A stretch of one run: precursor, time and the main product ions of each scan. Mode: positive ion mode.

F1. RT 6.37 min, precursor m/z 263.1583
146.103 7
150.029 11
151.034 100
163.036 12
164.041 9
166.087 10
187.151 8
207.096 88
208.100 22
227.176 7

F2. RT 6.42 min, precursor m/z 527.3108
201.019 20
218.045 14
275.094 14
301.143 15
311.168 13
317.179 15
456.280 62
457.277 19
469.306 15
527.306 100

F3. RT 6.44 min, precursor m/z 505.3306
133.034 20
134.036 15
150.058 28
179.036 61
191.048 22
256.264 100
257.273 15
298.274 21
370.991 20
388.289 16

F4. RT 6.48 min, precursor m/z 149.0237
111.044 11
121.030 100
122.037 14
123.047 5
147.081 7
149.026 65

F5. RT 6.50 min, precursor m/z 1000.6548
201.118 19
340.285 88
341.289 57
469.328 42
552.371 49
553.378 34
570.377 39
651.437 100
652.441 34
782.525 28

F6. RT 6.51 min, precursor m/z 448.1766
117.960 21
185.961 17
197.086 20
198.084 28
268.106 22
279.197 20
321.092 17
404.192 100
405.191 20
448.174 21

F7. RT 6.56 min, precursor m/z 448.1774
212.051 4
232.039 11
282.042 4
404.187 100
405.184 25
448.174 30

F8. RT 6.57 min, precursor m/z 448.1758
156.020 6
173.082 5
212.048 5
359.101 5
359.138 5
402.229 5
404.187 100
405.185 21
406.183 10
448.178 45

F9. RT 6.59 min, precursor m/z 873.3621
404.189 11
448.178 100
449.180 23
450.179 7

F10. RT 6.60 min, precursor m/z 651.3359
109.099 2
181.109 1
313.124 2
375.246 11
376.254 3
382.185 1
543.191 3
599.252 2
649.318 1
651.337 100

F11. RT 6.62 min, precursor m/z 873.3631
404.185 18
448.176 100
449.179 22
450.174 6

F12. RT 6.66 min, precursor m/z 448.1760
173.131 4
175.111 4
185.132 3
191.141 4
232.041 2
300.053 5
404.185 48
405.191 7
406.194 3
448.176 100

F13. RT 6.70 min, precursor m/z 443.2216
119.057 19
121.065 25
121.100 23
155.017 100
215.176 19
247.206 22
272.037 19
272.057 34
283.267 31
382.204 20

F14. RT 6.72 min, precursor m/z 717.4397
111.045 82
115.072 41
129.058 100
143.069 72
193.114 31
211.135 89
212.126 56
229.143 67
440.268 29
569.303 28

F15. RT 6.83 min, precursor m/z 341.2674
105.073 5
123.110 5
140.066 5
180.066 6
191.143 100
192.153 17
193.148 7
283.274 5
325.236 9
341.269 29

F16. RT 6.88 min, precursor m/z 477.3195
141.048 4
168.006 3
178.008 4
186.084 3
199.095 4
342.134 5
354.125 3
435.287 3
452.255 3
477.313 100

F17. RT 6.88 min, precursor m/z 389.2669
107.081 9
117.076 6
149.018 10
189.091 6
249.114 8
355.952 6
370.079 7
384.133 6
387.290 22
389.269 100

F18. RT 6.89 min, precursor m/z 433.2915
112.042 9
156.140 5
177.171 6
182.079 7
271.206 5
281.181 5
293.135 10
294.010 6
333.169 5
433.291 100

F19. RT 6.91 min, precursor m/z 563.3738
132.104 42
185.094 22
187.143 26
213.082 37
215.135 28
310.276 100
326.175 23
338.271 55
344.186 19
397.244 23

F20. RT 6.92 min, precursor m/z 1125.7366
338.267 28
550.350 38
568.357 31
663.435 100
664.434 45
681.440 48
682.447 27
794.529 53
863.548 29
976.625 30

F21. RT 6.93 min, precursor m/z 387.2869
185.138 8
229.140 9
247.184 8
311.275 7
359.124 9
360.194 11
369.279 34
370.273 11
385.284 11
387.290 100

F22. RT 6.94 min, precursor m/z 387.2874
112.096 8
162.075 6
163.055 7
204.145 7
211.142 7
261.126 6
344.211 7
369.267 28
385.316 7
387.286 100

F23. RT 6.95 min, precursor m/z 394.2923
134.089 13
145.019 10
165.011 16
189.027 13
210.116 17
211.113 13
288.992 11
295.187 10
348.163 12
394.293 100

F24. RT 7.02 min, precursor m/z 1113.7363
340.283 36
469.327 21
552.363 45
570.374 32
651.431 100
652.440 40
669.443 35
670.447 23
782.527 31
783.527 19

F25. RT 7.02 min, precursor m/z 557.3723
173.126 33
183.112 34
201.123 35
231.098 31
312.156 36
312.290 94
330.167 37
340.286 100
495.261 28
552.365 29

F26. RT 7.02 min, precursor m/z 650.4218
133.090 26
201.130 27
205.121 100
283.259 43
297.280 33
298.276 72
326.271 47
348.208 26
538.351 44
647.330 34

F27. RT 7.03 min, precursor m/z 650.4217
159.114 24
205.118 100
219.140 18
312.288 66
314.208 24
340.283 44
383.227 21
401.235 24
514.325 16
552.364 26

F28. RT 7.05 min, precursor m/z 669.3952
205.119 10
312.288 16
435.235 8
610.852 8
619.863 27
620.366 23
622.030 9
660.391 8
660.908 7
669.398 100

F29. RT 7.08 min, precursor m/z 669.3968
312.289 14
340.283 12
611.353 13
619.857 37
620.364 29
622.025 35
623.029 16
660.386 17
661.402 11
669.393 100

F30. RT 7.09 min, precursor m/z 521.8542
173.130 33
199.181 32
203.104 24
213.087 40
219.135 59
340.323 100
341.326 22
368.313 45
369.317 23
497.358 22

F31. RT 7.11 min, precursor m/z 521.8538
132.103 73
173.128 49
214.087 28
219.134 100
340.319 52
341.321 78
344.185 42
368.315 68
369.311 29
519.261 32

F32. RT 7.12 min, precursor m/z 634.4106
201.123 25
213.086 24
284.259 100
285.260 19
312.251 60
314.212 15
326.169 23
518.315 22
524.339 18
609.424 15

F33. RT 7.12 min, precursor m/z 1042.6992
368.314 49
497.354 31
580.387 45
581.399 36
598.397 26
693.474 100
694.475 31
711.485 27
824.566 37
825.573 27

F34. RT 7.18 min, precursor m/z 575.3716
132.103 18
241.117 14
291.224 14
312.290 100
313.292 36
340.283 42
341.282 20
354.187 15
467.284 21
575.366 16

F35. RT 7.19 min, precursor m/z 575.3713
132.103 23
133.086 42
166.086 22
291.241 20
307.204 30
312.289 100
340.289 37
354.196 27
467.290 29
575.370 33

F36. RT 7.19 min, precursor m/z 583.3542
325.208 14
461.302 14
470.269 21
471.270 14
503.809 15
526.818 28
527.311 37
527.817 17
558.013 16
583.359 100

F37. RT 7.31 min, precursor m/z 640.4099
201.122 20
205.119 18
310.274 100
312.155 29
314.205 39
318.201 25
338.267 65
550.341 18
551.347 21
583.258 18

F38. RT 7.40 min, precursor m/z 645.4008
159.112 25
283.264 18
284.258 100
285.260 25
296.201 26
312.247 16
312.295 55
326.182 15
340.284 16
552.361 15

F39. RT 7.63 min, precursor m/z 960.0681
312.290 14
340.282 10
581.256 15
621.309 19
622.315 8
637.307 100
638.309 39
639.322 14
641.425 8
942.553 13

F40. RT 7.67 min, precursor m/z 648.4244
201.120 20
202.135 22
227.182 27
310.275 20
312.291 100
313.289 21
326.174 34
340.290 37
432.293 17
643.368 20

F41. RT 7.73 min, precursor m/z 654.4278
201.118 41
205.122 39
312.148 37
312.168 43
312.289 76
338.306 94
339.317 44
366.305 58
581.244 83
637.304 100

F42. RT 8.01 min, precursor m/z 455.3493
130.049 7
167.091 9
208.028 9
229.135 7
299.213 7
341.215 8
349.289 7
437.342 14
453.404 7
455.345 100

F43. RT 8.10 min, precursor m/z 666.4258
312.289 100
313.257 13
326.305 15
340.286 19
341.285 13
369.312 13
424.215 11
505.337 12
554.344 13
622.042 17

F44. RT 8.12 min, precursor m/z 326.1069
165.979 34
166.987 37
199.967 100
200.968 9
201.965 9
242.249 4

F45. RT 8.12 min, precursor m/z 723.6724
100.110 8
128.106 6
237.117 17
245.228 5
252.225 6
266.251 5
280.266 7
362.342 100
363.349 27
375.290 7

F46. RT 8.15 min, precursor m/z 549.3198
183.064 15
195.103 5
199.095 5
199.962 6
235.214 5
377.197 8
409.297 5
438.325 5
517.290 8
549.319 100

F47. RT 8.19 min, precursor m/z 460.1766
145.100 4
159.081 4
189.127 41
190.132 7
195.079 4
237.126 100
238.132 18
404.109 28
405.113 9
460.178 13

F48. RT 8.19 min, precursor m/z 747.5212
112.083 2
184.074 5
195.103 3
247.108 3
328.301 3
349.117 3
384.322 3
386.327 4
417.198 3
747.519 100

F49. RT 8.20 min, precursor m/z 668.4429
213.087 13
312.286 12
338.298 13
347.311 13
622.028 38
623.051 23
665.375 21
665.428 100
666.422 68
666.922 11

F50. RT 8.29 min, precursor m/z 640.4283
201.123 71
280.155 68
296.290 61
297.291 39
298.172 37
324.287 54
326.173 41
536.370 62
537.372 36
637.390 100

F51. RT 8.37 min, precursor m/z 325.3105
134.101 11
172.033 14
199.964 22
256.167 18
257.182 14
257.272 13
284.295 100
285.290 29
307.277 10
313.244 13

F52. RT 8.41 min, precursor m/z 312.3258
102.103 6
107.089 8
119.085 7
150.113 6
158.156 6
162.050 6
171.993 7
210.035 7
240.119 6
312.329 100

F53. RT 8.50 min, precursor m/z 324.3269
167.996 10
168.996 2
169.993 2
172.170 3
175.085 2
178.033 1
265.069 2
280.182 2
306.324 2
324.326 100

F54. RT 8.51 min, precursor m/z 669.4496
199.963 57
213.092 49
308.154 48
312.336 64
313.339 49
334.308 42
340.324 100
360.324 62
368.324 65
666.457 41

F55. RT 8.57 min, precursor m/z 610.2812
217.164 8
276.159 11
295.206 100
296.208 18
322.164 8
356.110 8
435.295 9
443.296 11
608.424 7
610.280 38

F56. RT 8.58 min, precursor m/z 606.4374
190.124 26
217.123 59
235.132 45
258.149 89
276.160 91
277.164 40
322.161 73
336.179 100
364.177 29
434.289 54

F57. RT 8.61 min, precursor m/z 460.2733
135.099 10
149.137 22
156.129 10
163.214 10
263.243 11
279.214 9
294.271 9
363.318 9
364.356 100
365.367 50

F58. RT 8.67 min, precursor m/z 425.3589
97.099 5
130.067 5
153.130 5
159.075 5
159.117 4
177.864 4
316.080 5
325.327 4
372.140 5
425.358 100

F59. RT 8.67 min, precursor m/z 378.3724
97.063 24
111.115 43
137.036 29
145.103 26
199.970 26
320.156 59
345.265 31
363.202 100
364.206 26
378.374 88

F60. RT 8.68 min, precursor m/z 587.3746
111.122 25
157.108 23
162.125 26
211.056 37
285.237 23
479.271 23
557.998 100
559.013 27
585.439 25
585.494 30

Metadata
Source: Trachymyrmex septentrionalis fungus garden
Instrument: maXis
Sample: material: fungus garden; extract: DCM:MeOH 2:1; method: C18 UHPLC, maXis Q-TOF ESI
Data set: 20180213 NSF FGA metadata MassIVE
Accession: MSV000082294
